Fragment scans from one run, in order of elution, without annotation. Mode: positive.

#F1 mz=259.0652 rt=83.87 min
  [241.197, 100.00%]
  [217.004, 97.92%]
  [199.244, 79.91%]
  [156.950, 30.06%]
  [147.184, 26.69%]
  [185.220, 26.46%]
  [231.149, 25.33%]
  [215.228, 23.49%]
  [155.083, 22.46%]
  [213.238, 20.07%]
  [175.187, 15.70%]
  [244.045, 14.46%]
  [173.190, 14.04%]
  [165.155, 13.36%]

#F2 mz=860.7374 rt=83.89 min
  [183.989, 100.00%]
  [185.012, 20.74%]
  [842.584, 17.21%]
  [800.526, 9.47%]
  [843.627, 9.14%]
  [773.504, 5.58%]
  [186.072, 5.02%]
  [802.754, 4.42%]
  [844.735, 4.22%]

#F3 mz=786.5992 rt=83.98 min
  [183.977, 100.00%]
  [768.320, 11.16%]
  [769.226, 7.35%]
  [727.529, 5.98%]
  [726.579, 4.81%]

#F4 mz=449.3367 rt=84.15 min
  [266.984, 100.00%]
  [267.008, 83.70%]
  [304.946, 77.44%]
  [224.976, 76.13%]
  [149.022, 53.52%]
  [201.096, 49.92%]
  [431.412, 43.82%]
  [415.843, 43.49%]
  [116.102, 42.01%]
  [95.958, 41.48%]
  [370.857, 39.41%]
  [269.257, 36.83%]
  [337.108, 35.09%]
  [337.381, 34.95%]

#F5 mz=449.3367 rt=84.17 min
  [431.267, 100.00%]
  [389.014, 43.54%]
  [391.038, 41.40%]
  [432.251, 37.29%]
  [433.273, 17.69%]
  [291.166, 14.74%]
  [392.181, 14.29%]
  [390.044, 13.69%]
  [413.380, 12.87%]
  [142.144, 10.72%]
  [290.020, 10.34%]
  [267.103, 9.22%]
  [406.319, 8.98%]
  [403.183, 8.97%]

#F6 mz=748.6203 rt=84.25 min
  [184.122, 100.00%]
  [730.754, 24.16%]
  [731.539, 13.82%]
  [729.920, 12.85%]
  [185.088, 11.92%]
  [688.600, 9.39%]
  [691.197, 9.28%]
  [625.593, 8.28%]
  [492.373, 7.35%]
  [593.927, 7.01%]
  [705.598, 6.84%]
  [666.194, 6.83%]
  [681.472, 6.28%]
  [491.450, 5.56%]

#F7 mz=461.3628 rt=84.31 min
  [443.293, 100.00%]
  [444.310, 63.33%]
  [401.196, 41.99%]
  [403.267, 40.23%]
  [289.105, 23.47%]
  [402.189, 23.27%]
  [303.155, 20.83%]
  [141.080, 19.21%]
  [419.230, 14.24%]
  [321.274, 14.11%]
  [452.944, 12.54%]
  [155.194, 12.01%]
  [452.218, 9.96%]
  [418.176, 9.73%]

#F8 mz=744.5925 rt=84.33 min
  [184.114, 100.00%]
  [726.686, 87.74%]
  [684.640, 44.12%]
  [683.760, 40.86%]
  [685.562, 38.04%]
  [725.888, 37.63%]
  [603.567, 24.11%]
  [708.220, 20.62%]
  [727.771, 17.63%]
  [680.645, 16.04%]
  [659.417, 14.21%]
  [599.515, 12.23%]
  [679.714, 11.71%]
  [700.628, 9.99%]

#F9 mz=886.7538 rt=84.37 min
  [184.018, 100.00%]
  [868.844, 41.06%]
  [826.643, 22.72%]
  [868.035, 18.21%]
  [185.031, 16.97%]
  [703.869, 16.92%]
  [869.714, 16.47%]
  [827.674, 15.16%]
  [828.914, 10.35%]
  [630.595, 9.86%]
  [478.419, 8.93%]
  [801.743, 8.36%]
  [799.624, 8.18%]
  [877.979, 7.42%]

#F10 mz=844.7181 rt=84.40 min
  [184.015, 100.00%]
  [785.686, 51.80%]
  [826.647, 26.52%]
  [464.467, 13.67%]
  [659.632, 13.11%]
  [784.503, 9.12%]
  [462.395, 8.30%]
  [573.549, 5.76%]
  [808.135, 5.15%]
  [827.587, 5.11%]
  [720.792, 4.70%]
  [434.373, 4.69%]
  [801.676, 4.58%]
  [808.868, 4.03%]

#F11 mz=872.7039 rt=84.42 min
  [184.011, 100.00%]
  [813.841, 26.15%]
  [855.781, 25.90%]
  [854.616, 24.94%]
  [812.733, 16.10%]
  [687.821, 12.72%]
  [492.499, 10.09%]
  [689.968, 8.05%]
  [465.404, 7.27%]
  [814.743, 6.42%]
  [801.088, 6.09%]
  [599.591, 5.84%]
  [616.421, 5.72%]
  [464.534, 5.60%]

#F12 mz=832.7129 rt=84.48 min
  [184.001, 100.00%]
  [745.659, 9.88%]
  [814.676, 7.31%]
  [772.637, 5.75%]
  [355.146, 4.29%]
  [773.577, 4.28%]

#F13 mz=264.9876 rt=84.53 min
  [222.977, 100.00%]
  [264.987, 79.15%]
  [223.978, 47.78%]
  [224.979, 16.80%]
  [221.993, 8.47%]
  [247.972, 4.04%]

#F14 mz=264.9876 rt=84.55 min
  [247.210, 100.00%]
  [218.181, 23.27%]
  [246.159, 19.93%]
  [248.035, 14.88%]
  [255.966, 12.67%]
  [223.094, 10.04%]
  [205.103, 9.91%]
  [219.147, 8.90%]
  [208.139, 8.57%]
  [149.038, 6.20%]
  [207.055, 6.12%]
  [137.035, 5.92%]
  [215.122, 5.14%]
  [211.236, 4.94%]

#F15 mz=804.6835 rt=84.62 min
  [184.005, 100.00%]
  [745.656, 16.35%]
  [786.538, 14.54%]
  [185.068, 6.93%]
  [761.609, 6.23%]

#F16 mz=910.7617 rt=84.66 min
  [851.799, 100.00%]
  [852.812, 98.78%]
  [892.559, 91.01%]
  [850.769, 72.28%]
  [184.041, 67.92%]
  [825.780, 60.45%]
  [654.640, 36.44%]
  [626.547, 35.06%]
  [627.588, 33.15%]
  [823.772, 30.32%]
  [628.556, 27.32%]
  [600.558, 25.81%]
  [847.526, 23.43%]
  [893.450, 22.92%]

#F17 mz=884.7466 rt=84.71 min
  [183.982, 100.00%]
  [866.686, 11.63%]
  [825.779, 7.53%]
  [824.848, 5.83%]
  [867.669, 4.05%]

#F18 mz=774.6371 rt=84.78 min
  [183.946, 100.00%]
  [731.542, 32.40%]
  [756.329, 13.17%]
  [714.257, 5.28%]
  [744.395, 4.92%]

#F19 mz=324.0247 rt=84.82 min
  [263.975, 100.00%]
  [265.025, 60.19%]
  [306.222, 43.16%]
  [305.290, 22.37%]
  [279.989, 6.94%]
  [253.250, 6.67%]
  [250.288, 6.13%]
  [244.044, 4.88%]
  [233.121, 4.62%]
  [236.105, 4.44%]

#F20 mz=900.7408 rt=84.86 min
  [184.021, 100.00%]
  [841.692, 89.27%]
  [601.674, 55.25%]
  [883.792, 40.66%]
  [882.847, 38.98%]
  [621.527, 24.81%]
  [815.448, 12.31%]
  [603.657, 12.03%]
  [857.221, 9.94%]
  [602.677, 9.30%]
  [643.865, 9.30%]
  [867.011, 9.08%]
  [618.564, 8.18%]
  [494.470, 7.73%]

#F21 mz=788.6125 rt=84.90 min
  [184.057, 100.00%]
  [770.574, 19.67%]
  [745.596, 13.55%]
  [729.497, 10.90%]
  [730.324, 5.39%]
  [728.453, 4.72%]
  [771.557, 4.52%]
  [703.373, 4.19%]
  [647.492, 4.14%]
  [184.994, 4.06%]

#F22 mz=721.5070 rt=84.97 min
  [183.988, 100.00%]
  [703.286, 83.69%]
  [661.561, 23.88%]
  [662.602, 19.18%]
  [597.497, 16.68%]
  [705.738, 15.85%]
  [691.267, 15.17%]
  [663.778, 14.60%]
  [595.628, 13.94%]
  [465.403, 12.10%]
  [697.033, 11.35%]
  [637.388, 10.07%]
  [704.459, 10.01%]
  [587.379, 9.38%]

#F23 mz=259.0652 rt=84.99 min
  [241.146, 100.00%]
  [217.095, 62.82%]
  [215.073, 30.31%]
  [156.986, 28.67%]
  [242.129, 28.33%]
  [230.191, 21.43%]
  [159.067, 19.51%]
  [161.080, 19.12%]
  [198.215, 17.18%]
  [125.122, 16.53%]
  [199.230, 15.05%]
  [231.287, 15.03%]
  [240.227, 15.00%]
  [200.202, 14.02%]

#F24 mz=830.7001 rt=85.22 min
  [183.983, 100.00%]

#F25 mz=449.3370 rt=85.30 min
  [431.331, 100.00%]
  [389.070, 35.17%]
  [391.183, 23.80%]
  [290.152, 22.00%]
  [432.230, 21.11%]
  [407.068, 17.10%]
  [406.046, 13.03%]
  [390.310, 12.44%]
  [291.213, 11.27%]
  [433.124, 9.07%]
  [413.299, 9.05%]
  [393.198, 8.68%]
  [385.869, 7.79%]
  [421.356, 7.07%]

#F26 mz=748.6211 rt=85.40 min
  [183.950, 100.00%]
  [730.628, 19.27%]
  [704.482, 14.80%]
  [185.127, 10.83%]
  [688.594, 10.46%]
  [729.690, 9.04%]
  [592.190, 7.28%]
  [587.846, 7.16%]
  [705.572, 6.77%]
  [687.518, 6.66%]
  [520.368, 6.49%]
  [694.738, 6.45%]
  [690.718, 6.10%]
  [733.146, 5.51%]

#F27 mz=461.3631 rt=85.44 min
  [443.362, 100.00%]
  [401.140, 63.70%]
  [444.261, 59.14%]
  [403.237, 34.35%]
  [289.210, 31.67%]
  [402.166, 23.46%]
  [303.200, 22.47%]
  [452.485, 16.22%]
  [459.272, 14.58%]
  [418.149, 13.74%]
  [419.197, 12.29%]
  [434.062, 11.20%]
  [425.253, 10.57%]
  [420.108, 10.13%]

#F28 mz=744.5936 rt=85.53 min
  [684.584, 100.00%]
  [184.004, 59.52%]
  [725.798, 58.07%]
  [726.793, 43.75%]
  [685.421, 40.80%]
  [699.951, 33.81%]
  [683.704, 21.29%]
  [686.832, 19.86%]
  [627.602, 19.14%]
  [724.954, 15.86%]
  [682.607, 13.12%]
  [723.034, 12.29%]
  [659.483, 11.98%]
  [560.532, 11.58%]

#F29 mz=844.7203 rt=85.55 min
  [183.992, 100.00%]
  [785.764, 62.26%]
  [826.857, 17.52%]
  [784.884, 15.16%]
  [786.692, 9.68%]
  [827.660, 8.37%]
  [783.047, 5.95%]
  [737.924, 5.66%]
  [721.454, 5.64%]
  [673.597, 5.32%]
  [504.427, 5.31%]
  [835.378, 5.04%]
  [700.120, 4.79%]
  [464.560, 4.57%]

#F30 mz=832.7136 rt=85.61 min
  [183.964, 100.00%]
  [773.124, 9.40%]
  [814.911, 7.11%]
  [185.086, 5.33%]

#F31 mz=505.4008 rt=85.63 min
  [487.403, 100.00%]
  [488.342, 47.14%]
  [445.269, 33.70%]
  [496.656, 15.44%]
  [417.113, 13.67%]
  [447.273, 13.01%]
  [461.185, 11.98%]
  [420.343, 11.76%]
  [469.463, 10.67%]
  [446.129, 8.36%]
  [431.195, 6.55%]
  [263.096, 6.11%]
  [470.432, 5.98%]
  [411.217, 5.86%]

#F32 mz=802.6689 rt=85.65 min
  [184.002, 100.00%]
  [784.582, 14.15%]
  [759.609, 6.31%]
  [742.672, 5.32%]
  [184.923, 4.84%]
  [770.470, 4.37%]
  [661.588, 4.14%]

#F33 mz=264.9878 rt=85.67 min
  [222.977, 100.00%]
  [264.987, 80.37%]
  [223.978, 43.26%]
  [224.979, 12.72%]
  [221.993, 8.26%]
  [247.972, 4.26%]

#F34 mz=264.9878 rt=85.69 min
  [247.260, 100.00%]
  [246.148, 17.48%]
  [204.915, 14.08%]
  [207.039, 12.72%]
  [229.106, 12.49%]
  [219.252, 11.41%]
  [206.136, 10.74%]
  [209.175, 8.24%]
  [127.171, 7.29%]
  [179.231, 5.45%]
  [111.006, 5.03%]
  [248.308, 4.89%]
  [181.022, 4.81%]
  [237.231, 4.47%]

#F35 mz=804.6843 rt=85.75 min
  [184.008, 100.00%]
  [786.598, 24.54%]
  [787.603, 12.49%]
  [745.667, 7.42%]
  [591.364, 6.80%]
  [663.447, 6.05%]
  [744.798, 4.93%]
  [746.710, 4.56%]

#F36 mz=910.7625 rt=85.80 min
  [851.744, 100.00%]
  [852.750, 77.14%]
  [892.557, 67.84%]
  [850.769, 66.13%]
  [825.745, 62.09%]
  [184.042, 55.85%]
  [627.677, 46.54%]
  [628.700, 36.33%]
  [625.734, 17.17%]
  [650.599, 16.13%]
  [606.311, 15.86%]
  [727.763, 15.27%]
  [504.409, 13.27%]
  [600.666, 12.93%]

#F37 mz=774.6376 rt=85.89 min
  [774.646, 100.00%]
  [184.014, 74.07%]
  [731.613, 15.95%]
  [756.573, 9.34%]
  [633.640, 4.84%]
  [757.614, 4.68%]
  [651.557, 3.95%]

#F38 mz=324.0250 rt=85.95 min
  [263.950, 100.00%]
  [265.022, 41.11%]
  [306.217, 15.47%]
  [305.370, 11.64%]
  [307.107, 6.29%]
  [294.072, 5.93%]
  [266.099, 5.84%]
  [282.128, 5.50%]
  [234.205, 5.22%]
  [288.218, 4.68%]
  [295.993, 4.18%]

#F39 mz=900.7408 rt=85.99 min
  [184.021, 100.00%]
  [841.678, 84.95%]
  [883.038, 58.42%]
  [883.915, 50.95%]
  [601.618, 46.90%]
  [603.685, 34.83%]
  [840.664, 29.87%]
  [842.612, 27.98%]
  [492.428, 19.49%]
  [621.194, 17.74%]
  [599.625, 16.85%]
  [882.250, 13.46%]
  [520.456, 10.76%]
  [781.787, 10.43%]

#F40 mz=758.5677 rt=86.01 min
  [183.967, 100.00%]
  [280.982, 24.76%]
  [740.623, 21.30%]
  [503.115, 18.69%]
  [429.054, 14.56%]
  [392.362, 12.39%]
  [698.464, 8.55%]
  [699.505, 7.59%]
  [741.488, 7.53%]
  [617.681, 7.28%]
  [364.294, 6.20%]
  [700.322, 5.35%]

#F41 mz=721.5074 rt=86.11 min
  [184.006, 100.00%]
  [661.454, 52.11%]
  [702.989, 24.54%]
  [663.202, 23.60%]
  [533.486, 19.77%]
  [703.669, 19.43%]
  [575.567, 17.08%]
  [684.734, 14.38%]
  [483.369, 13.11%]
  [685.753, 12.78%]
  [636.170, 11.13%]
  [595.446, 10.60%]
  [437.136, 9.64%]
  [453.261, 9.26%]

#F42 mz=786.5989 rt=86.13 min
  [183.970, 100.00%]
  [768.574, 8.79%]
  [769.594, 5.53%]
  [728.637, 4.47%]

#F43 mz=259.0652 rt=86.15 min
  [241.148, 100.00%]
  [217.049, 39.20%]
  [199.102, 36.68%]
  [242.252, 24.91%]
  [227.170, 20.05%]
  [213.186, 18.84%]
  [185.203, 18.21%]
  [215.129, 14.86%]
  [195.014, 11.55%]
  [223.188, 10.74%]
  [156.979, 10.69%]
  [90.074, 9.96%]
  [159.081, 9.54%]
  [231.196, 9.42%]

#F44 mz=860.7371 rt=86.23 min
  [184.007, 100.00%]
  [185.027, 18.74%]
  [842.647, 16.16%]
  [773.461, 10.15%]
  [843.713, 7.57%]
  [801.768, 7.03%]
  [800.843, 6.65%]
  [186.073, 5.69%]
  [802.414, 5.08%]
  [798.116, 4.03%]

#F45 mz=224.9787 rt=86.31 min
  [207.142, 100.00%]
  [183.135, 80.95%]
  [165.027, 20.34%]
  [136.937, 19.81%]
  [180.094, 17.09%]
  [111.011, 15.31%]
  [196.840, 12.14%]
  [163.984, 5.87%]

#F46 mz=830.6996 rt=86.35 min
  [184.018, 100.00%]

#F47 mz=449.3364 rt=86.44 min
  [431.436, 100.00%]
  [389.208, 63.29%]
  [432.341, 41.14%]
  [391.103, 36.48%]
  [390.174, 16.48%]
  [393.214, 15.64%]
  [407.265, 13.81%]
  [179.069, 13.26%]
  [290.104, 12.38%]
  [406.440, 10.51%]
  [365.134, 9.50%]
  [308.197, 8.47%]
  [417.374, 8.22%]
  [363.996, 8.21%]

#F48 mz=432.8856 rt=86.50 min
  [320.882, 100.00%]
  [322.876, 76.90%]
  [415.295, 17.70%]
  [318.934, 12.36%]
  [210.889, 9.23%]
  [208.915, 7.70%]
  [414.336, 4.75%]

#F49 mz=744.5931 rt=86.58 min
  [684.518, 100.00%]
  [184.068, 67.12%]
  [726.086, 50.75%]
  [685.577, 46.02%]
  [726.880, 34.16%]
  [681.618, 14.62%]
  [686.641, 13.74%]
  [489.395, 12.49%]
  [603.473, 11.74%]
  [444.401, 10.09%]
  [714.129, 10.05%]
  [668.384, 7.87%]
  [237.062, 6.99%]
  [632.019, 6.75%]

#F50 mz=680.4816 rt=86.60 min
  [624.517, 100.00%]
  [623.374, 61.77%]
  [635.403, 60.02%]
  [661.824, 56.27%]
  [603.483, 53.59%]
  [568.130, 53.16%]
  [662.666, 47.62%]
  [592.733, 44.62%]
  [536.360, 38.48%]
  [636.942, 36.63%]
  [658.220, 36.30%]
  [519.508, 31.63%]
  [545.318, 30.98%]
  [450.526, 30.71%]

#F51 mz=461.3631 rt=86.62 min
  [443.280, 100.00%]
  [444.232, 50.99%]
  [401.146, 48.06%]
  [403.263, 37.87%]
  [303.170, 25.34%]
  [402.144, 24.44%]
  [289.201, 19.72%]
  [387.247, 18.81%]
  [373.332, 15.44%]
  [141.151, 15.02%]
  [405.127, 13.63%]
  [419.255, 13.59%]
  [417.332, 13.14%]
  [415.967, 13.06%]

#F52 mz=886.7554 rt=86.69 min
  [184.032, 100.00%]
  [868.388, 33.98%]
  [869.123, 33.38%]
  [826.301, 30.49%]
  [185.035, 23.90%]
  [801.473, 21.18%]
  [827.431, 19.88%]
  [602.530, 15.65%]
  [851.368, 13.26%]
  [186.097, 12.72%]
  [869.745, 12.21%]
  [877.466, 11.69%]
  [844.660, 11.24%]
  [504.324, 11.20%]

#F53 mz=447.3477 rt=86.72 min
  [289.081, 100.00%]
  [141.080, 59.86%]
  [307.116, 25.29%]
  [429.315, 13.37%]
  [99.048, 12.25%]
  [85.096, 5.74%]
  [389.162, 4.88%]
  [148.952, 4.63%]
  [387.277, 4.39%]
  [430.333, 4.10%]

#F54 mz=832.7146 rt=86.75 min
  [183.986, 100.00%]
  [773.497, 10.10%]
  [814.693, 9.74%]
  [184.990, 6.05%]
  [772.376, 4.75%]
  [355.077, 4.61%]
  [815.620, 4.50%]

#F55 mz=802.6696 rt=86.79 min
  [184.002, 100.00%]
  [784.655, 8.64%]
  [759.596, 8.03%]
  [785.620, 7.46%]
  [742.367, 4.44%]

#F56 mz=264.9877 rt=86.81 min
  [222.977, 100.00%]
  [264.987, 80.37%]
  [223.978, 50.93%]
  [224.979, 16.87%]
  [221.993, 8.20%]

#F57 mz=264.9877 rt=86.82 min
  [247.152, 100.00%]
  [219.167, 25.03%]
  [205.131, 15.14%]
  [222.128, 13.72%]
  [207.077, 13.18%]
  [221.142, 12.78%]
  [191.014, 11.58%]
  [177.105, 11.47%]
  [248.115, 11.14%]
  [209.089, 10.84%]
  [223.181, 8.76%]
  [220.224, 8.70%]
  [151.085, 8.50%]
  [204.167, 7.58%]

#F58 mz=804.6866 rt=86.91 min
  [183.963, 100.00%]
  [786.492, 18.03%]
  [745.697, 15.48%]
  [787.601, 12.48%]
  [591.450, 9.42%]
  [744.474, 9.04%]
  [761.608, 6.59%]
  [663.597, 6.41%]
  [184.980, 5.52%]

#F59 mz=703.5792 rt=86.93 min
  [685.997, 100.00%]
  [689.072, 58.52%]
  [577.418, 55.41%]
  [671.256, 49.43%]
  [455.342, 44.81%]
  [617.831, 42.79%]
  [535.278, 37.49%]
  [645.206, 35.39%]
  [569.356, 30.78%]
  [675.319, 29.06%]
  [322.108, 23.46%]
  [183.903, 21.63%]
  [667.226, 21.20%]
  [646.515, 19.56%]

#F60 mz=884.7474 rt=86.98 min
  [183.961, 100.00%]
  [867.572, 7.25%]
  [824.724, 7.24%]
  [866.751, 7.24%]

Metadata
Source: Homo sapiens
Instrument: LTQ Orbitrap Velos
Time: 36 h
Strain: Calu-3
Extract: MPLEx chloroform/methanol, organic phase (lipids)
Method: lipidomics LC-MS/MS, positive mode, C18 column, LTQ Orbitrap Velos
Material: cultured lung cells, lipid extract
Treatment: mock infection
Data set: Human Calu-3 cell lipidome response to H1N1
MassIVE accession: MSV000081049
